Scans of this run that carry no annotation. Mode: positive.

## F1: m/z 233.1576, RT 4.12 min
# m/z  rel. int.
131.0612  0.52
131.9721  0.07
132.0679  1.00
132.9587  0.11
133.0741  0.21
142.9506  0.08
145.0758  0.38
146.0775  0.09
146.0941  0.06
157.0757  0.06
158.0860  0.19
159.0918  0.08
171.0923  0.23
172.0991  0.16
174.0857  0.07
215.1559  0.72
216.1589  0.12
224.0824  0.05

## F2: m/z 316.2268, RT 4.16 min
# m/z  rel. int.
132.0682  0.08
145.0780  0.12
146.0761  0.05
159.0939  0.04
166.9508  0.05
183.9184  0.04
201.1355  0.05
208.9567  0.04
271.2210  0.25
272.2155  0.06
299.2137  1.00
300.2151  0.27

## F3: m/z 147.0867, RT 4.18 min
# m/z  rel. int.
104.0497  0.05
119.0596  0.13
131.0605  0.42
132.0683  1.00
133.0734  0.12

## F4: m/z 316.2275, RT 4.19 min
# m/z  rel. int.
114.9460  0.10
131.0571  0.11
132.0708  0.23
157.0845  0.10
159.1123  0.12
168.9344  0.10
190.9439  0.13
191.0860  0.09
208.9572  0.16
215.1125  0.10
224.1329  0.09
234.8934  0.09
271.2170  0.16
274.1168  0.11
288.9603  0.10
299.2128  1.00
300.2156  0.19
301.1646  0.09

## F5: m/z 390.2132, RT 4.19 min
# m/z  rel. int.
107.9640  0.08
131.0602  0.42
146.0793  0.17
151.0692  0.10
179.1092  0.08
187.2341  0.10
215.1635  0.11
223.0773  0.08
242.2309  0.08
243.1487  1.00
244.1578  0.31
245.8139  0.09
255.1516  0.34
263.8438  0.09
272.1774  0.46
276.1156  0.08
310.9856  0.09
371.1526  0.09

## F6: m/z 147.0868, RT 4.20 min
# m/z  rel. int.
119.0603  0.16
131.0600  0.56
132.0685  1.00
133.0707  0.11

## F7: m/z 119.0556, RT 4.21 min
# m/z  rel. int.
50.0110  0.13
63.0747  0.08
76.0429  0.06
92.0423  0.21
102.0507  0.11
106.0651  0.13
119.0586  1.00

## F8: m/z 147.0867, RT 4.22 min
# m/z  rel. int.
104.0490  0.05
119.0613  0.14
131.0607  0.39
132.0685  1.00
133.0708  0.08

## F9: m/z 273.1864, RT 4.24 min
# m/z  rel. int.
121.0996  0.37
123.0818  0.33
142.9496  0.28
157.0719  0.30
159.0828  0.21
165.1268  0.28
167.1051  0.22
173.1076  0.33
173.9657  0.51
175.1241  1.00
179.0984  0.22
181.1588  0.22
187.1212  0.47
195.0915  0.43
213.1324  0.33
214.1170  0.22
229.1417  0.46
271.1863  0.25

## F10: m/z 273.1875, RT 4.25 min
# m/z  rel. int.
132.0699  0.06
171.0919  0.18
172.0990  0.06
173.1025  0.06
175.1242  0.06
186.1168  0.29
187.1188  0.04
196.0975  0.09
197.1045  0.04
211.1266  0.15
213.1385  0.16
229.1344  1.00
230.1375  0.14
239.1256  0.05

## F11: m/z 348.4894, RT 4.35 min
# m/z  rel. int.
109.0972  0.13
113.0985  0.13
133.0778  0.13
141.1252  0.13
166.9963  0.11
173.9675  0.13
180.0312  0.11
180.1593  0.12
201.0245  0.11
241.1333  0.13
247.0831  0.12
253.0956  0.20
256.9542  0.12
258.0794  0.21
259.1014  1.00
260.1060  0.24
275.0031  0.12
293.1317  0.13

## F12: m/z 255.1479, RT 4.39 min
# m/z  rel. int.
112.9540  0.25
114.9445  0.32
117.0686  0.19
132.9580  1.00
135.0372  0.22
136.0211  0.19
139.0131  0.19
142.9568  0.47
149.9605  0.44
150.0906  0.19
165.0591  0.19
173.9640  0.30
175.0435  0.19
191.9685  0.26
191.9841  0.25
194.0403  0.21
195.9675  0.19
211.1352  0.23

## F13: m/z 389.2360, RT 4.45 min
# m/z  rel. int.
119.0560  0.64
120.1114  0.62
128.9739  0.58
139.1048  0.70
147.0935  1.00
155.0822  0.67
194.0517  0.58
203.0260  0.67
225.0391  0.57
232.9745  0.58
250.0462  0.83
255.0742  0.60
278.0656  0.65
292.0008  0.62
299.1786  0.58
334.1035  0.60
349.1093  0.61
366.0749  0.58

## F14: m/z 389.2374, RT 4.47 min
# m/z  rel. int.
114.0949  0.87
121.0986  0.76
140.8553  0.90
145.0736  0.79
149.0222  0.76
157.0797  0.76
175.1171  0.86
187.0929  0.92
190.9918  0.79
192.8817  0.82
211.9541  0.79
229.0664  0.77
251.0504  0.79
251.1512  0.76
263.1115  0.79
270.9795  1.00
289.0757  0.75
368.1369  0.83

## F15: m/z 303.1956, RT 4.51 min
# m/z  rel. int.
129.0453  0.09
145.0760  0.50
146.0844  0.24
158.0863  0.10
159.0919  0.71
160.0998  0.48
172.1004  0.15
173.1074  0.67
185.1025  0.07
215.1557  1.00
216.1582  0.17
233.1628  0.26
234.1755  0.07
257.0843  0.13
258.0878  0.08
259.0991  0.30
260.1073  0.07
285.0790  0.07

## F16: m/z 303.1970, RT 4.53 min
# m/z  rel. int.
119.0595  0.07
129.0452  0.17
132.0665  0.08
145.0762  0.62
146.0823  0.27
159.0918  0.80
160.0996  0.50
161.1053  0.12
172.1015  0.26
173.1079  0.65
215.1561  1.00
216.1578  0.18
233.1652  0.26
257.0826  0.33
258.0874  0.14
259.1016  0.18
260.0983  0.09
285.0798  0.15

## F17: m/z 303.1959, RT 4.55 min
# m/z  rel. int.
119.0578  0.29
129.0410  0.27
131.0629  0.29
132.0696  0.18
145.0770  0.70
146.0831  0.15
147.0608  0.15
159.0925  0.59
160.0994  0.27
172.0991  0.40
173.1062  0.57
185.1087  0.24
215.1545  0.90
216.1561  0.17
257.0821  0.43
258.0872  0.24
259.0998  1.00
286.0762  0.20

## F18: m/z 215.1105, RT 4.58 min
# m/z  rel. int.
98.9768  0.12
114.9489  0.29
132.9583  0.63
142.9563  0.30
145.0766  0.16
149.9627  0.11
150.9697  0.25
152.1295  0.09
155.9750  0.09
156.0709  0.11
157.0745  0.26
158.0821  0.18
159.0849  0.10
160.1025  0.12
171.0925  0.36
172.1009  1.00
173.1053  0.17
197.1046  0.10

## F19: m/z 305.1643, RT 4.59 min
# m/z  rel. int.
104.0499  0.07
119.0614  0.04
131.0599  1.00
132.0620  0.13
145.0774  0.13
146.0807  0.06
157.0740  0.04
172.0978  0.05
187.1232  0.15
188.1259  0.05
259.0956  0.08

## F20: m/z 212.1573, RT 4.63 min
# m/z  rel. int.
98.1098  0.09
100.9368  0.11
107.0876  0.12
109.0992  0.18
114.9491  0.22
116.9232  0.12
120.0961  0.10
130.9610  0.10
131.9470  0.11
132.9590  1.00
137.0957  0.25
140.9563  0.17
142.9531  0.31
149.1356  0.15
149.9592  0.12
150.9699  0.20
167.0041  0.09
173.9596  0.13

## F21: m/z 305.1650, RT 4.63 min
# m/z  rel. int.
90.9436  0.09
130.0465  0.09
131.0592  1.00
132.0659  0.13
141.0228  0.08
143.0610  0.10
145.0749  0.13
146.0802  0.08
160.9917  0.09
164.9980  0.09
175.1239  0.09
176.1225  0.09
187.1223  0.14
215.1436  0.12
244.0899  0.08
258.1150  0.10
259.0959  0.09
285.1946  0.11

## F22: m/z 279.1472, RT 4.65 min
# m/z  rel. int.
98.9745  0.17
105.0660  0.15
123.0774  0.25
131.0598  0.14
137.0994  0.16
153.0628  0.14
160.1147  0.14
161.1355  0.13
163.0713  0.24
164.0714  0.15
169.9802  0.14
203.1026  0.22
204.1152  0.14
221.1153  1.00
238.0184  0.19
261.1414  0.20
262.1474  0.15
277.1403  0.18

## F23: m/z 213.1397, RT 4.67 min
# m/z  rel. int.
114.9473  0.20
119.0840  0.13
129.9580  0.07
130.9626  0.09
131.9542  0.15
132.9579  1.00
137.0974  0.13
140.9606  0.12
142.9543  0.29
149.9624  0.12
150.9692  0.34
155.9731  0.08
167.9794  0.08
170.9070  0.09
173.9596  0.08
185.0721  0.12
191.9722  0.08
211.0936  0.08

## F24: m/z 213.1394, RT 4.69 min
# m/z  rel. int.
90.9435  0.12
91.9457  0.07
106.0323  0.07
110.0673  0.07
112.9518  0.11
113.9605  0.07
114.9486  0.31
116.9270  0.08
130.9627  0.11
131.9503  0.13
132.9585  1.00
142.9545  0.30
145.0874  0.07
146.0784  0.13
149.9572  0.21
150.9701  0.14
156.0766  0.11
158.9468  0.08

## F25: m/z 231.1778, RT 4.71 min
# m/z  rel. int.
90.9435  0.06
115.0248  0.05
119.0589  0.09
119.0868  0.06
130.9528  0.06
131.0604  0.19
132.0691  1.00
132.9543  0.05
133.0783  0.26
134.0724  0.07
135.1181  0.07
137.0959  0.07
145.0753  0.51
146.0843  0.06
149.9596  0.05
155.0621  0.05
159.0934  0.06
161.1119  0.08

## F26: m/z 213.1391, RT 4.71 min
# m/z  rel. int.
64.0593  0.11
71.9495  0.13
109.1013  0.12
111.9867  0.17
114.9468  0.49
131.0657  0.12
131.9517  0.23
132.9576  1.00
133.9568  0.15
142.9531  0.40
143.9542  0.12
148.9704  0.16
149.9641  0.17
150.9694  0.29
151.0007  0.12
173.9642  0.17
173.9875  0.16
211.0934  0.18

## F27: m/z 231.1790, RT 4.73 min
# m/z  rel. int.
108.9602  0.06
119.0843  0.08
123.0826  0.07
131.0615  0.11
132.0693  1.00
132.9588  0.08
133.0684  0.08
133.1054  0.05
134.0855  0.05
137.0917  0.06
142.9495  0.15
145.0769  0.33
146.0833  0.08
147.1018  0.06
159.0936  0.06
171.0918  0.07
173.9640  0.06
229.1835  0.06

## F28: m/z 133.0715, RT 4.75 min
# m/z  rel. int.
55.0401  0.22
65.0068  0.19
91.9058  0.22
92.0501  1.00
92.8896  0.22
93.9783  0.23
106.0669  0.27
110.8455  0.26
116.0575  0.20
118.0521  0.74
118.9525  0.20
120.0896  0.18
131.0612  0.98
131.0985  0.26

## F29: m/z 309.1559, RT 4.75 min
# m/z  rel. int.
133.0367  0.45
146.0738  0.36
190.9598  0.38
191.9162  0.35
195.0652  0.54
204.1098  0.36
210.0898  0.52
211.0942  0.41
213.1049  0.38
219.0947  0.40
220.0759  0.45
227.0632  0.52
245.0714  0.43
247.1272  0.36
249.1086  0.46
251.1236  0.56
253.1034  1.00
253.1381  0.45

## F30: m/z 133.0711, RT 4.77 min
# m/z  rel. int.
83.9434  0.12
91.8830  0.13
91.9478  0.11
92.0490  1.00
93.0528  0.10
105.0478  0.15
115.0528  0.11
116.0468  0.11
118.0534  0.20
118.0844  0.13
119.0589  0.10
130.8894  0.17
131.0191  0.10
131.0603  0.45

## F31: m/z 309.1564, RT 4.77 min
# m/z  rel. int.
63.9560  0.10
121.1030  0.09
123.0828  0.14
124.0489  0.19
135.9820  0.10
153.0590  0.26
157.9858  0.10
168.9235  0.17
181.0888  0.15
186.9438  0.09
191.0798  0.09
195.0638  0.26
210.0946  0.15
247.1148  0.11
251.1306  0.29
253.1076  1.00
254.1063  0.15
307.1660  0.14

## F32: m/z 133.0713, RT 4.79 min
# m/z  rel. int.
64.9091  0.09
79.0323  0.08
83.0440  0.11
88.9520  0.12
91.0470  0.10
92.0478  1.00
93.0519  0.33
103.9461  0.12
106.0654  0.09
118.0197  0.11
118.0520  0.10
119.0535  0.10
131.0598  0.37

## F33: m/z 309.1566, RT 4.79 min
# m/z  rel. int.
112.0859  0.45
123.0410  0.72
123.0829  0.43
132.0707  0.45
134.9660  0.47
157.0176  0.45
173.1002  0.47
181.0898  0.62
181.1113  0.54
187.0386  0.42
189.1031  0.44
193.0863  0.44
193.1250  0.49
203.1022  0.65
210.9538  0.43
230.0398  0.47
237.1486  0.43
253.1102  1.00

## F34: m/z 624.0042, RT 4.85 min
# m/z  rel. int.
540.0067  0.13
558.0179  0.05
622.0278  1.00

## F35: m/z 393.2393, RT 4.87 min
# m/z  rel. int.
129.0596  0.64
148.8192  0.56
151.0864  0.58
167.1121  0.57
179.0960  0.58
191.1318  0.63
205.0967  1.00
243.1852  0.60
243.9797  0.59
254.1126  0.60
272.1418  0.57
275.9704  0.61
321.2885  0.57
327.1572  0.60
329.0122  0.64
331.7195  0.63
347.2451  0.62
378.2315  0.75

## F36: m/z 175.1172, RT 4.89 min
# m/z  rel. int.
119.0589  0.06
131.0612  0.25
132.0688  1.00
133.0728  0.10
145.0775  0.15

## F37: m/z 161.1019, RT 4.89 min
# m/z  rel. int.
91.0516  0.12
94.0572  0.09
98.9724  0.08
104.0512  0.09
109.0369  0.12
116.0573  0.09
119.0606  0.15
127.9594  0.10
128.0066  0.10
131.0603  0.23
132.0685  1.00
133.0713  0.10
134.0776  0.09
145.0036  0.08
145.0759  0.44
146.0828  0.29
146.1144  0.08
159.1172  0.08

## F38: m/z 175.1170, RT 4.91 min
# m/z  rel. int.
104.0515  0.06
119.0597  0.08
131.0602  0.35
132.0683  1.00
133.0730  0.21
145.0764  0.22
146.0834  0.06

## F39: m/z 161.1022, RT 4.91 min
# m/z  rel. int.
81.1068  0.08
85.1096  0.09
98.9861  0.09
103.9578  0.08
104.0024  0.08
107.0544  0.09
115.0012  0.10
118.0473  0.10
119.0592  0.21
121.1091  0.09
123.0073  0.09
125.0404  0.08
131.0596  0.22
132.0671  1.00
137.0247  0.08
145.0744  0.49
146.0842  0.25
147.0905  0.19

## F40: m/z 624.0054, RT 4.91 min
# m/z  rel. int.
477.9860  0.04
540.0056  0.12
558.0159  0.05
622.0264  1.00

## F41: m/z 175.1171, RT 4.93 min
# m/z  rel. int.
119.0605  0.10
131.0601  0.31
132.0678  1.00
133.0737  0.08
145.0766  0.17
146.0818  0.05

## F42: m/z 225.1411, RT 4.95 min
# m/z  rel. int.
95.0843  0.08
97.0635  0.07
105.0699  0.05
123.0808  0.12
124.0833  0.05
125.0597  0.44
137.0959  0.05
147.1177  0.05
149.0968  0.08
151.0762  0.07
163.1096  0.05
165.1307  0.05
169.0867  1.00
170.0916  0.08
174.1045  0.07
191.1049  0.16
207.1402  0.50
208.1452  0.07

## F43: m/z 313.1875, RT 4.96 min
# m/z  rel. int.
107.0978  0.67
111.0458  0.59
137.0113  0.65
139.0388  0.79
141.1147  0.69
161.1303  0.68
163.1485  0.66
169.1055  0.62
173.1585  0.64
174.1353  0.67
188.1520  0.64
196.1205  0.66
237.0376  0.67
243.0981  0.60
253.1115  0.68
271.1501  1.00
283.7208  0.62
297.0956  0.65

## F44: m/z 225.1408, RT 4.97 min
# m/z  rel. int.
97.0629  0.33
105.0654  0.10
115.0505  0.08
123.0461  0.12
123.0798  0.18
125.0592  1.00
130.0760  0.09
131.0577  0.09
131.0872  0.08
133.1008  0.12
135.0786  0.10
153.0589  0.09
169.0859  0.91
170.0882  0.16
174.1051  0.09
179.1410  0.11
207.1377  0.29
208.1428  0.13

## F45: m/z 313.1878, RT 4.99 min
# m/z  rel. int.
102.9428  0.34
135.1253  0.30
143.9879  0.31
145.0934  0.32
148.0635  0.30
152.9967  0.33
154.1204  0.29
163.1031  0.32
169.0252  0.40
190.0366  0.29
199.0364  0.34
213.1663  0.29
223.0984  0.52
228.0352  0.33
271.1552  1.00
274.1205  0.32
277.1016  0.30
311.2242  0.30

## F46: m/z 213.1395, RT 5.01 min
# m/z  rel. int.
111.1004  0.11
111.9936  0.11
114.9472  0.27
129.0648  0.12
130.9621  0.16
131.9511  0.19
132.9582  1.00
142.9542  0.55
149.9579  0.14
150.9699  0.16
151.9750  0.12
153.0211  0.11
158.0831  0.13
169.0612  0.13
187.9805  0.11
191.9803  0.16
197.0508  0.13
202.9210  0.11

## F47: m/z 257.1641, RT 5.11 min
# m/z  rel. int.
98.9719  0.49
114.9475  0.42
131.9520  0.29
132.9606  1.00
133.0780  0.22
142.9542  0.62
145.1021  0.21
150.9697  0.52
158.0854  0.41
158.9391  0.26
159.0878  0.36
171.0891  0.29
172.1007  0.42
173.1067  0.69
173.9618  0.53
191.9690  0.23
194.8809  0.24
229.1821  0.25

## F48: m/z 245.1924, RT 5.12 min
# m/z  rel. int.
97.0902  0.47
111.0880  0.42
119.0579  0.62
132.0500  0.44
132.0718  0.47
132.9578  0.42
142.9874  0.42
145.0278  0.46
145.0763  1.00
164.9215  0.42
175.0923  0.44
180.0342  0.45
184.0993  0.41
199.1166  0.42
209.1264  0.54
210.1543  0.47
221.1068  0.45
223.0894  0.43

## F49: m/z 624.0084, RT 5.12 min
# m/z  rel. int.
455.9852  0.04
477.9916  0.08
540.0066  0.16
558.0191  0.06
622.0289  1.00

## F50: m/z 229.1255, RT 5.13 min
# m/z  rel. int.
108.9935  0.08
136.0724  0.10
143.0640  0.12
144.0678  0.24
145.0776  0.24
156.0688  0.13
157.0701  0.13
159.0859  0.17
169.0766  0.11
171.0930  1.00
172.1007  0.66
173.1014  0.19
181.0797  0.20
186.1162  0.67
187.1210  0.20
196.1009  0.12
199.0891  0.13
211.1227  0.45

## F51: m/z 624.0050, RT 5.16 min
# m/z  rel. int.
477.9843  0.06
540.0081  0.10
622.0284  1.00

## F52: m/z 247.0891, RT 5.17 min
# m/z  rel. int.
81.0695  0.20
102.9874  0.20
119.0566  0.35
129.0430  1.00
130.0457  0.33
143.0572  0.21
145.0718  0.32
157.0597  0.19
159.0523  0.22
167.9056  0.35
169.0923  0.20
171.0945  0.20
178.9221  0.31
199.1345  0.21
210.9304  0.21
220.0989  0.29
230.0123  0.24
245.2056  0.57

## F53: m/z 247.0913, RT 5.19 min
# m/z  rel. int.
60.9418  0.42
92.0602  0.38
98.9741  0.38
105.0946  0.40
119.0612  0.98
129.0442  0.97
130.0405  0.58
139.0484  0.41
145.0971  0.39
147.0582  0.44
147.0646  0.41
159.0898  0.38
160.9065  1.00
167.9125  0.59
170.1152  0.47
209.9379  0.40
227.0720  0.42
245.2065  0.61

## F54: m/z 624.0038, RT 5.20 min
# m/z  rel. int.
477.9853  0.06
540.0041  0.14
622.0277  1.00

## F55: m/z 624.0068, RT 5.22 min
# m/z  rel. int.
477.9901  0.06
540.0038  0.17
558.0157  0.04
622.0276  1.00

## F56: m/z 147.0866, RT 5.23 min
# m/z  rel. int.
104.0497  0.05
119.0608  0.11
131.0610  0.55
132.0694  1.00
133.0715  0.10

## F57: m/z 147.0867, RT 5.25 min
# m/z  rel. int.
119.0620  0.14
131.0608  0.44
132.0691  1.00
133.0718  0.08

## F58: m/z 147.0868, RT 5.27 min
# m/z  rel. int.
119.0595  0.11
131.0610  0.58
132.0685  1.00
133.0712  0.12

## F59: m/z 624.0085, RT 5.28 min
# m/z  rel. int.
540.0052  0.14
622.0287  1.00

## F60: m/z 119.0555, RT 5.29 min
# m/z  rel. int.
64.0308  0.14
92.0487  0.29
93.0551  0.09
102.0267  0.10
106.0632  0.11
119.0590  1.00

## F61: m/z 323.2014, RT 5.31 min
# m/z  rel. int.
93.0667  0.13
119.0610  0.12
127.8674  0.12
167.9138  0.20
184.9068  0.14
185.9277  0.14
211.0883  0.15
213.0933  0.12
225.0860  0.13
227.9571  0.13
238.1188  0.22
240.1280  0.14
267.1501  1.00
268.1578  0.33
268.8419  0.13
273.0809  0.14
293.1682  0.13
307.1886  0.22

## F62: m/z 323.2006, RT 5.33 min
# m/z  rel. int.
149.0570  0.10
157.1019  0.11
199.1147  0.12
201.0697  0.25
201.1656  0.11
203.9846  0.11
210.9555  0.12
224.0932  0.13
238.1106  0.37
251.1150  0.23
252.1314  0.20
261.1030  0.10
267.1510  1.00
268.1511  0.16
285.1733  0.11
293.1672  0.18
299.1147  0.12
307.1840  0.15

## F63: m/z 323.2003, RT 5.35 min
# m/z  rel. int.
95.0569  0.30
115.0440  0.27
121.1027  0.25
182.8894  0.24
193.0526  0.25
203.1106  0.34
211.0896  0.41
214.9665  0.24
224.0934  0.25
225.0983  0.25
238.1100  0.62
251.0656  0.25
261.1462  0.29
267.1507  1.00
289.0514  0.25
291.1581  0.29
293.1642  0.46
307.1841  0.29

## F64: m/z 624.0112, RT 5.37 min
# m/z  rel. int.
477.9889  0.07
540.0052  0.12
558.0128  0.06
622.0289  1.00

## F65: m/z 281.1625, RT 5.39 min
# m/z  rel. int.
98.9753  0.10
116.9976  0.08
123.0363  0.06
139.0038  0.06
143.0836  0.08
156.8917  0.14
171.0646  1.00
172.0721  0.10
173.0721  0.11
176.9150  0.07
181.7805  0.07
183.0940  0.11
185.1150  0.07
192.9130  0.10
198.9006  0.07
221.1243  0.06
227.0660  0.06
244.7630  0.08

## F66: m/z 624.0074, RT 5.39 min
# m/z  rel. int.
393.9708  0.04
455.9934  0.08
475.9893  0.06
477.9836  0.06
540.0081  0.15
558.0210  0.04
622.0289  1.00

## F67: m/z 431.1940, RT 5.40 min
# m/z  rel. int.
123.0782  0.15
145.1091  0.15
157.9955  0.18
165.0910  0.41
170.0296  0.17
175.8955  0.16
183.0894  0.16
225.0598  0.15
225.1002  0.28
241.1337  0.17
256.1008  0.16
257.1297  0.16
283.1463  1.00
284.1408  0.21
284.1603  0.23
303.1638  0.20
313.1750  0.20
429.2372  0.15

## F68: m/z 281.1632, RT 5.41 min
# m/z  rel. int.
98.9785  0.17
109.0266  0.16
112.9948  0.15
113.1007  0.15
133.1008  0.15
149.0230  0.15
150.1053  0.15
156.8901  0.26
171.0653  1.00
171.0871  0.20
172.0676  0.27
173.0770  0.27
183.0676  0.34
183.0940  0.25
201.0527  0.16
216.9129  0.15
237.0949  0.15
259.0209  0.15

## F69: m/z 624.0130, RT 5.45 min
# m/z  rel. int.
393.9672  0.06
455.9824  0.05
475.9958  0.04
477.9936  0.07
540.0041  0.18
558.0161  0.06
622.0286  1.00

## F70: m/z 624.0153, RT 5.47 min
# m/z  rel. int.
477.9942  0.05
540.0102  0.12
622.0287  1.00

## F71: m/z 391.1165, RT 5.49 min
# m/z  rel. int.
155.0871  0.20
172.1836  0.20
208.0264  0.21
214.7979  0.20
231.0774  0.23
247.1010  0.26
257.0862  0.69
258.0912  0.79
259.0880  0.23
297.9812  0.23
309.1860  0.21
339.1494  0.20
353.1486  0.35
362.9960  0.25
363.1345  1.00
364.1394  0.42
374.1279  0.38
375.1410  0.20

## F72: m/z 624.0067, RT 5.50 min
# m/z  rel. int.
477.9888  0.04
540.0044  0.10
558.0175  0.06
622.0297  1.00

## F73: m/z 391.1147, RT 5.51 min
# m/z  rel. int.
100.0199  0.29
106.0694  0.29
147.0512  0.28
149.0157  0.44
159.0548  0.29
197.1583  0.29
206.0377  0.39
257.0826  0.81
258.0916  0.83
261.1185  0.28
266.9671  0.29
291.9600  0.28
298.0704  0.29
306.9974  0.31
363.1381  1.00
363.1884  0.31
364.1247  0.35
373.1253  0.41

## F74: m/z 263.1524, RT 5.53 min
# m/z  rel. int.
98.9742  0.72
112.1130  0.66
123.1121  0.69
133.1054  0.69
144.0665  0.67
155.9574  0.63
156.0295  0.61
183.0697  1.00
188.9234  0.63
199.0577  0.67
199.1343  0.99
205.1213  0.93
206.0032  0.71
206.8575  0.69
221.0119  0.65
224.8808  0.70
227.7977  0.63
248.1157  0.67

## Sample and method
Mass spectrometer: impact
Method: injection 10 uL
Extract: aerosol headspace collection
Material: sea spray aerosol
Title: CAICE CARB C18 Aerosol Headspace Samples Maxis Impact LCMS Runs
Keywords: CAICE
